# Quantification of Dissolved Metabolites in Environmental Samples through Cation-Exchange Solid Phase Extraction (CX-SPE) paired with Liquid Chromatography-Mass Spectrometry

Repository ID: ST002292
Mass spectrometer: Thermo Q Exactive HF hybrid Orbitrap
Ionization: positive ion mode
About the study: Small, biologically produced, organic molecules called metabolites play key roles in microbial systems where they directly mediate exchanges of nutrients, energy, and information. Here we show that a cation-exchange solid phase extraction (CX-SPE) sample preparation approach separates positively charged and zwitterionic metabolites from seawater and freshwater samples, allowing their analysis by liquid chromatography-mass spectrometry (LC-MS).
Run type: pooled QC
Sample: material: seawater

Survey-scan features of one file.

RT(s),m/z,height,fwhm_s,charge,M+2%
407,449.339,4.7e4,42,-,-
407,178.109,4.5e4,3,-,-
407,143.118,3.8e4,8,-,-
407,175.098,3.7e4,10,-,-
407,134.072,3.6e4,52,-,-
407,212.902,3.4e4,26,-,-
407,207.124,3.1e4,37,-,-
407,273.147,3.0e4,45,-,-
407,114.067,2.8e4,33,-,-
407,155.082,2.6e4,54,-,-
407,120.056,2.6e4,9,-,-
407,113.084,2.6e4,20,-,-
407,182.129,2.6e4,17,-,-
407,164.119,2.2e4,25,-,-
407,138.055,2.2e4,18,-,-
407,540.536,2.0e4,20,-,-
407,372.962,1.9e4,7,-,-
407,215.129,1.5e4,7,-,-
408,556.662,4.2e4,16,-,-
408,180.114,3.3e4,13,-,-
408,98.061,3.2e4,7,-,-
408,108.056,2.8e4,6,-,-
408,141.066,2.7e4,36,-,-
408,170.129,2.6e4,7,-,-
408,512.504,2.4e4,14,-,-
408,153.066,1.8e4,14,-,-
409,161.096,1.7e4,15,-,-
410,261.160,2.8e4,26,-,-
410,163.087,2.5e4,35,-,-
410,329.171,2.3e4,29,-,-
410,93.035,2.1e4,10,-,-
410,879.245,1.8e4,7,-,-
410,95.050,1.7e4,6,-,-
410,669.159,3.1e4,13,-,-
410,410.184,3.1e4,81,-,-
410,147.056,2.1e4,16,-,-
410,156.102,1.9e4,18,-,-
410,212.323,1.6e4,7,-,-
411,287.008,9.7e4,11,-,-
411,646.176,2.7e4,10,-,-
411,371.093,2.4e4,63,-,-
411,680.061,2.3e4,6,-,-
411,379.173,2.3e4,11,-,-
411,209.129,2.0e4,9,-,-
411,115.095,1.9e4,4,-,-
411,180.109,1.9e4,7,-,-
411,198.186,1.8e4,11,-,-
411,259.149,1.7e4,6,-,-
412,195.099,6.3e4,17,-,-
412,258.157,3.4e4,7,-,-
412,477.227,2.7e4,13,-,-
412,250.942,2.1e4,8,-,-
412,152.071,1.9e4,9,-,-
412,94.053,1.9e4,12,-,-
412,406.190,1.8e4,18,-,-
413,105.045,1.1e5,5,-,-
413,60.082,3.1e4,20,-,-
413,315.158,1.8e4,18,-,-
414,182.104,1.0e5,16,-,-
414,668.158,8.6e4,14,-,-
414,184.181,2.4e4,52,-,-
415,139.098,2.5e4,8,-,-
415,319.127,2.3e4,8,-,-
415,268.155,1.9e4,10,-,-
415,277.155,1.6e4,12,-,-
417,106.066,2.0e4,17,-,-
417,67.030,2.0e4,13,-,-
418,96.056,6.5e4,11,-,-
418,112.062,5.7e4,15,-,-
418,159.028,5.1e4,15,-,-
418,126.078,3.9e4,44,-,-
418,120.056,3.5e4,23,-,-
418,120.081,3.1e4,27,-,-
418,158.082,3.0e4,24,-,-
418,156.991,2.7e4,64,-,-
418,174.113,2.6e4,41,-,-
418,251.223,2.4e4,62,-,-
418,162.113,2.3e4,15,-,-
418,451.117,1.9e4,5,-,-
418,358.234,1.7e4,7,-,-
419,167.082,2.2e4,7,-,-
419,224.100,1.9e4,16,-,-
419,297.193,1.7e4,10,-,-
420,105.045,1.1e5,10,-,-
420,244.119,2.5e4,66,-,-
420,170.129,1.9e4,8,-,-
420,301.203,1.8e4,20,-,-
421,297.161,2.6e4,8,-,-
421,115.051,2.3e4,8,-,-
421,170.093,1.9e4,11,-,-
422,181.098,4.0e4,182,-,-
422,415.132,3.4e4,22,-,-
422,195.113,3.2e4,319,-,-
422,210.059,2.9e4,40,-,-
422,167.118,2.3e4,26,-,-
422,188.129,2.3e4,20,-,-
422,164.107,2.1e4,20,-,-
422,141.984,1.9e4,22,-,-
422,88.022,1.8e4,16,-,-
423,202.155,2.8e4,14,-,-
423,113.060,2.4e4,23,-,-
423,261.160,2.3e4,9,-,-
423,126.086,2.2e4,10,-,-
423,180.109,2.0e4,8,-,-
424,204.044,1.1e5,19,-,-
424,198.186,2.2e4,9,-,-
424,189.020,2.2e4,16,-,-
424,536.167,2.0e4,7,-,-
424,272.152,1.9e4,6,-,-
424,227.266,1.4e4,8,-,-
425,329.280,4.2e4,121,-,-
425,126.055,2.3e4,9,-,-
425,318.301,2.0e4,22,-,-
425,153.074,1.7e4,20,-,-
425,330.060,1.2e5,23,-,-
425,391.190,3.2e4,99,-,-
425,212.256,2.4e4,7,-,-
425,352.048,1.9e4,10,-,-
425,82.053,1.5e4,10,-,-
426,211.932,3.1e4,8,-,-
426,280.170,2.3e4,12,-,-
426,452.322,2.1e4,10,-,-
426,98.061,2.0e4,33,-,-
426,416.374,1.9e4,5,-,-
427,127.051,1.9e4,9,-,-
427,314.018,1.7e4,13,-,-
428,258.157,2.1e4,9,-,-
428,252.940,2.0e4,7,-,-
428,302.223,1.7e4,8,-,-
429,659.289,2.5e4,17,-,-
429,147.056,1.6e4,8,-,-
430,431.288,2.8e4,11,-,-
430,580.688,2.8e4,9,-,-
430,373.234,2.1e4,17,-,-
430,220.155,2.0e4,9,-,-
430,216.067,1.8e4,11,-,-
430,317.172,1.8e4,17,-,-
430,331.187,1.7e4,13,-,-
430,150.092,1.7e4,19,-,-
431,108.045,2.0e4,11,-,-
431,208.170,1.7e4,12,-,-
431,91.042,1.6e4,9,-,-
432,118.069,2.2e4,9,-,-
432,340.620,2.1e4,12,-,-
432,215.129,1.7e4,8,-,-
432,477.227,1.6e4,7,-,-
433,154.087,2.3e4,9,-,-
433,216.124,1.9e4,11,-,-
434,129.103,9.3e4,4,-,-
434,103.087,7.6e4,4,-,-
434,505.222,5.5e4,78,-,-
434,102.067,5.0e4,9,-,-
434,182.129,4.0e4,8,-,-
434,101.108,3.6e4,9,-,-
434,100.088,3.6e4,42,-,-
434,164.093,3.6e4,10,-,-
434,155.082,3.3e4,27,-,-
434,207.124,3.2e4,14,-,-
434,153.103,2.8e4,17,-,-
434,232.138,2.3e4,45,-,-
434,180.114,1.8e4,7,-,-
434,180.109,1.8e4,15,-,-
434,115.051,1.8e4,9,-,-
435,153.066,2.4e4,28,-,-
435,167.045,2.4e4,55,-,-
435,564.259,2.3e4,13,-,-
435,235.108,2.1e4,13,-,-
435,294.134,1.9e4,8,-,-
436,384.110,1.1e5,18,-,-
436,338.161,9.7e4,11,-,-
436,128.071,4.6e4,31,-,-
436,382.201,3.9e4,110,-,-
436,198.149,2.3e4,11,-,-
436,235.914,2.2e4,22,-,-
436,250.942,2.2e4,28,-,-
436,131.118,1.7e4,5,-,-
437,150.059,1.1e5,13,-,-
437,105.045,1.0e5,4,-,-
437,181.034,3.7e4,42,-,-
437,136.076,2.5e4,32,-,-
437,84.045,2.3e4,22,-,-
437,179.118,2.2e4,14,-,-
437,261.161,2.0e4,6,-,-
437,170.129,2.0e4,8,-,-
438,158.082,2.7e4,16,-,-
438,147.056,2.7e4,15,-,-
438,198.186,2.1e4,7,-,-
438,154.050,1.9e4,29,-,-
438,126.055,1.8e4,6,-,-
439,580.688,3.2e4,30,-,-
439,148.097,2.9e4,33,-,-
439,133.032,2.8e4,12,-,-
439,113.084,2.7e4,39,-,-
439,658.251,2.6e4,28,-,-
439,173.071,2.4e4,53,-,-
439,144.928,2.4e4,37,-,-
439,88.051,2.1e4,32,-,-
439,229.199,2.1e4,15,-,-
439,158.097,1.8e4,13,-,-
440,113.054,6.1e4,12,-,-
